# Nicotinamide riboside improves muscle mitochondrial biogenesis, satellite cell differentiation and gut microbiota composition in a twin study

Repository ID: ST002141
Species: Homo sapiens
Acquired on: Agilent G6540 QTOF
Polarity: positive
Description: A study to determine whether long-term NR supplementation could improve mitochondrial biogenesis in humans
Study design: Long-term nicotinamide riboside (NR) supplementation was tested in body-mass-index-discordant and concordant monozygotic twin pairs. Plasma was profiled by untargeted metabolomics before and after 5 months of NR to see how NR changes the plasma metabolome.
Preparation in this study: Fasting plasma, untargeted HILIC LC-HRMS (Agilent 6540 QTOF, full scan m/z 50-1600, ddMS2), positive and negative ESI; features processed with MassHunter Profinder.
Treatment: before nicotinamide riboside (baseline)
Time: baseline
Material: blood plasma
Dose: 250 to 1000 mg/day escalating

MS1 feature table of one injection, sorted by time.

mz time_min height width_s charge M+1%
168.122 7.89 7.9e2 28 - -
199.132 7.89 6.1e2 7 - -
137.071 7.89 5.1e2 7 - -
241.031 7.91 1.4e3 5 - -
227.175 7.91 9.0e2 7 - -
358.092 7.91 3.8e2 16 - -
346.010 7.92 7.9e2 7 - -
358.368 7.92 4.6e2 12 - -
234.947 7.93 8.6e2 9 - -
409.369 7.93 3.8e2 6 - -
142.939 7.94 2.0e3 4 - -
382.882 7.94 1.4e3 3 - -
366.910 7.94 1.3e3 3 - -
394.165 7.94 8.7e2 29 - -
336.319 7.94 6.0e2 9 - -
316.321 7.94 5.5e2 7 - -
513.422 7.94 4.1e2 6 - -
366.372 7.94 3.8e2 6 - -
276.196 7.95 1.0e3 5 - -
308.914 7.95 1.0e3 5 - -
675.677 7.95 9.9e2 3 1 39
381.875 7.95 9.2e2 2 - -
350.933 7.95 9.2e2 3 - -
450.890 7.95 7.1e2 2 - -
387.839 7.95 5.9e2 3 - -
235.092 7.95 5.8e2 2 - -
470.880 7.95 5.7e2 3 - -
455.842 7.95 5.7e2 2 - -
347.015 7.95 5.5e2 5 - -
240.905 7.95 5.2e2 3 - -
239.081 7.95 4.8e2 11 - -
137.982 7.95 4.7e2 3 - -
160.060 7.95 4.6e2 2 - -
146.080 7.95 4.3e2 15 - -
147.983 7.95 3.8e2 8 - -
600.472 7.95 3.7e2 7 - -
336.323 7.96 8.1e2 13 - -
340.349 7.96 5.9e2 21 - -
419.315 7.96 4.9e2 9 - -
262.890 7.96 4.8e2 3 - -
386.832 7.96 4.8e2 4 - -
475.836 7.96 4.7e2 2 - -
453.395 7.96 4.0e2 7 - -
114.055 7.97 5.6e2 5 - -
202.997 7.97 5.1e2 6 - -
266.222 7.97 5.0e2 9 - -
229.200 7.97 4.4e2 7 - -
147.077 7.97 4.1e2 13 - -
313.870 7.97 4.1e2 8 - -
149.023 7.98 7.9e2 12 - -
237.231 7.98 5.1e2 10 - -
585.475 7.98 3.9e2 5 - -
437.344 7.99 5.5e2 16 - -
239.148 7.99 4.7e2 12 - -
227.155 7.99 4.2e2 6 - -
424.363 8.00 1.0e3 51 - -
308.294 8.00 5.6e2 34 - -
322.286 8.00 4.8e2 12 - -
165.111 8.00 4.7e2 9 - -
393.288 8.00 4.2e2 10 - -
358.089 8.00 3.9e2 3 - -
112.039 8.02 5.5e2 12 - -
123.054 8.02 4.8e2 9 - -
226.179 8.02 4.1e2 6 - -
90.935 8.04 5.0e2 10 - -
708.505 8.05 4.0e2 13 - -
212.142 8.06 4.9e2 4 - -
439.382 8.07 6.4e2 34 - -
707.488 8.07 5.3e2 29 - -
203.065 8.07 5.2e2 3 - -
115.086 8.07 4.7e2 10 - -
395.356 8.07 4.3e2 21 - -
132.102 8.08 1.4e3 9 - -
483.407 8.08 6.2e2 17 - -
162.125 8.08 5.0e2 6 - -
556.440 8.10 8.0e2 6 - -
151.035 8.10 4.5e2 6 - -
600.465 8.11 4.0e2 12 - -
227.172 8.12 7.6e2 5 - -
133.076 8.12 3.9e2 10 - -
299.933 8.13 3.9e2 6 - -
474.832 8.14 1.7e3 2 - -
84.959 8.14 1.5e3 7 - -
385.902 8.14 1.2e3 5 - -
552.793 8.14 5.8e2 4 - -
419.312 8.14 4.6e2 7 - -
344.876 8.15 2.0e3 4 - -
359.904 8.15 2.0e3 4 - -
578.789 8.15 1.1e3 3 - -
413.267 8.15 6.9e2 15 1 44
604.793 8.15 6.7e2 2 - -
646.775 8.15 5.4e2 3 - -
682.749 8.15 5.3e2 4 - -
140.918 8.15 5.1e2 4 - -
620.779 8.15 4.6e2 4 - -
218.911 8.15 4.5e2 3 - -
453.887 8.15 4.5e2 9 - -
708.750 8.15 3.8e2 2 - -
427.888 8.16 7.9e2 4 - -
422.833 8.16 6.4e2 4 - -
